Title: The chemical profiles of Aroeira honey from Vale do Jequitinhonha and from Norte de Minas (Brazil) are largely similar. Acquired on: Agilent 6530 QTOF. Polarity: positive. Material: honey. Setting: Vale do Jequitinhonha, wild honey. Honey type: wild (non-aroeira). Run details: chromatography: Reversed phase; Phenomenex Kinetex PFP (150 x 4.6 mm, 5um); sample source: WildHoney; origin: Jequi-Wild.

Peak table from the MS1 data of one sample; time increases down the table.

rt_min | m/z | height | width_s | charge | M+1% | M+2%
11.71 | 122.128 | 1.6e3 | 3 | - | - | -
11.71 | 313.176 | 1.5e3 | 6 | - | - | -
11.71 | 375.196 | 1.4e3 | 4 | - | - | -
11.71 | 307.113 | 1.4e3 | 5 | - | - | -
11.71 | 166.960 | 1.0e3 | 7 | - | - | -
11.72 | 247.131 | 2.8e3 | 5 | - | - | -
11.72 | 275.123 | 9.7e2 | 4 | - | - | -
11.73 | 362.195 | 2.3e3 | 4 | - | - | -
11.73 | 331.174 | 1.7e3 | 7 | - | - | -
11.73 | 382.150 | 1.3e3 | 19 | - | - | -
11.73 | 179.071 | 1.1e3 | 9 | - | - | -
11.74 | 340.212 | 1.9e3 | 3 | - | - | -
11.74 | 142.124 | 1.6e3 | 7 | - | - | -
11.74 | 132.102 | 1.5e3 | 21 | - | - | -
11.74 | 137.964 | 1.4e3 | 6 | - | - | -
11.74 | 116.975 | 1.0e3 | 10 | - | - | -
11.74 | 162.114 | 1.3e3 | 14 | - | - | -
11.74 | 221.117 | 1.2e3 | 6 | - | - | -
11.74 | 309.123 | 1.1e3 | 11 | - | - | -
11.74 | 239.129 | 1.0e3 | 5 | - | - | -
11.75 | 321.131 | 1.6e3 | 6 | - | - | -
11.75 | 251.126 | 1.3e3 | 5 | - | - | -
11.75 | 193.159 | 1.2e3 | 23 | - | - | -
11.75 | 116.931 | 1.1e3 | 25 | - | - | -
11.76 | 363.178 | 1.2e3 | 5 | - | - | -
11.76 | 149.116 | 1.1e3 | 3 | - | - | -
11.76 | 325.124 | 1.1e3 | 4 | - | - | -
11.76 | 685.361 | 1.1e3 | 3 | - | - | -
11.76 | 349.191 | 1.0e3 | 3 | - | - | -
11.77 | 191.002 | 2.0e3 | 4 | - | - | -
11.77 | 391.173 | 1.4e3 | 7 | - | - | -
11.77 | 299.163 | 9.6e2 | 4 | - | - | -
11.78 | 262.238 | 3.0e3 | 5 | - | - | -
11.78 | 321.127 | 1.7e3 | 5 | - | - | -
11.78 | 361.217 | 1.2e3 | 7 | - | - | -
11.79 | 291.196 | 3.5e3 | 10 | - | - | -
11.79 | 237.111 | 2.2e3 | 8 | - | - | -
11.79 | 211.088 | 1.7e3 | 5 | - | - | -
11.79 | 352.096 | 1.5e3 | 5 | - | - | -
11.79 | 135.045 | 1.5e3 | 8 | - | - | -
11.79 | 167.036 | 1.4e3 | 14 | - | - | -
11.79 | 385.119 | 1.3e3 | 7 | - | - | -
11.79 | 391.134 | 1.2e3 | 5 | - | - | -
11.79 | 163.039 | 1.2e3 | 5 | - | - | -
11.79 | 261.047 | 1.1e3 | 7 | - | - | -
11.79 | 152.904 | 9.8e2 | 15 | - | - | -
11.79 | 161.100 | 9.6e2 | 5 | - | - | -
11.79 | 163.118 | 2.1e3 | 14 | - | - | -
11.79 | 210.148 | 2.0e3 | 3 | - | - | -
11.79 | 365.114 | 1.3e3 | 10 | - | - | -
11.79 | 165.092 | 1.1e3 | 8 | - | - | -
11.80 | 209.118 | 2.9e3 | 5 | - | - | -
11.80 | 181.123 | 2.7e3 | 5 | - | - | -
11.80 | 246.208 | 2.6e3 | 4 | - | - | -
11.80 | 391.285 | 2.5e3 | 59 | - | - | -
11.80 | 163.114 | 2.0e3 | 6 | - | - | -
11.80 | 149.096 | 1.7e3 | 13 | - | - | -
11.80 | 289.104 | 1.6e3 | 3 | - | - | -
11.80 | 331.111 | 1.5e3 | 5 | - | - | -
11.80 | 135.118 | 1.5e3 | 11 | - | - | -
11.80 | 139.115 | 1.0e3 | 6 | - | - | -
11.81 | 191.107 | 2.5e3 | 5 | - | - | -
11.81 | 109.076 | 2.3e3 | 59 | - | - | -
11.81 | 243.159 | 2.1e3 | 3 | - | - | -
11.81 | 253.104 | 1.6e3 | 7 | - | - | -
11.81 | 311.145 | 1.6e3 | 7 | - | - | -
11.81 | 223.064 | 1.1e3 | 11 | - | - | -
11.81 | 239.126 | 9.9e2 | 6 | - | - | -
11.81 | 277.182 | 9.5e2 | 4 | - | - | -
11.82 | 283.086 | 3.6e3 | 3 | - | - | -
11.82 | 111.045 | 2.1e3 | 8 | - | - | -
11.82 | 210.123 | 1.7e3 | 5 | - | - | -
11.82 | 153.130 | 1.6e3 | 4 | - | - | -
11.82 | 299.060 | 1.2e3 | 4 | - | - | -
11.82 | 134.893 | 1.0e3 | 19 | - | - | -
11.82 | 271.117 | 9.9e2 | 10 | - | - | -
11.83 | 315.105 | 2.3e3 | 6 | - | - | -
11.83 | 121.101 | 2.0e3 | 10 | - | - | -
11.83 | 281.173 | 1.4e3 | 10 | - | - | -
11.83 | 425.219 | 1.4e3 | 5 | - | - | -
11.83 | 454.200 | 1.3e3 | 4 | - | - | -
11.84 | 136.022 | 1.7e3 | 7 | - | - | -
11.84 | 261.133 | 1.7e3 | 5 | - | - | -
11.84 | 275.118 | 1.6e3 | 6 | - | - | -
11.84 | 255.169 | 1.1e3 | 6 | - | - | -
11.84 | 243.940 | 1.0e3 | 4 | - | - | -
11.84 | 144.103 | 9.7e2 | 28 | - | - | -
11.85 | 428.232 | 2.7e3 | 4 | - | - | -
11.85 | 128.954 | 1.5e3 | 8 | - | - | -
11.85 | 143.062 | 1.3e3 | 25 | - | - | -
11.85 | 162.058 | 9.6e2 | 22 | - | - | -
11.85 | 368.070 | 9.5e2 | 8 | - | - | -
11.85 | 325.272 | 1.4e3 | 10 | - | - | -
11.85 | 111.092 | 1.3e3 | 5 | - | - | -
11.85 | 305.153 | 1.0e3 | 9 | - | - | -
11.85 | 255.122 | 1.0e3 | 6 | - | - | -
11.85 | 576.321 | 1.0e3 | 4 | - | - | -
11.86 | 253.142 | 3.2e3 | 7 | - | - | -
11.86 | 301.194 | 1.8e3 | 3 | - | - | -
11.86 | 186.149 | 1.4e3 | 39 | - | - | -
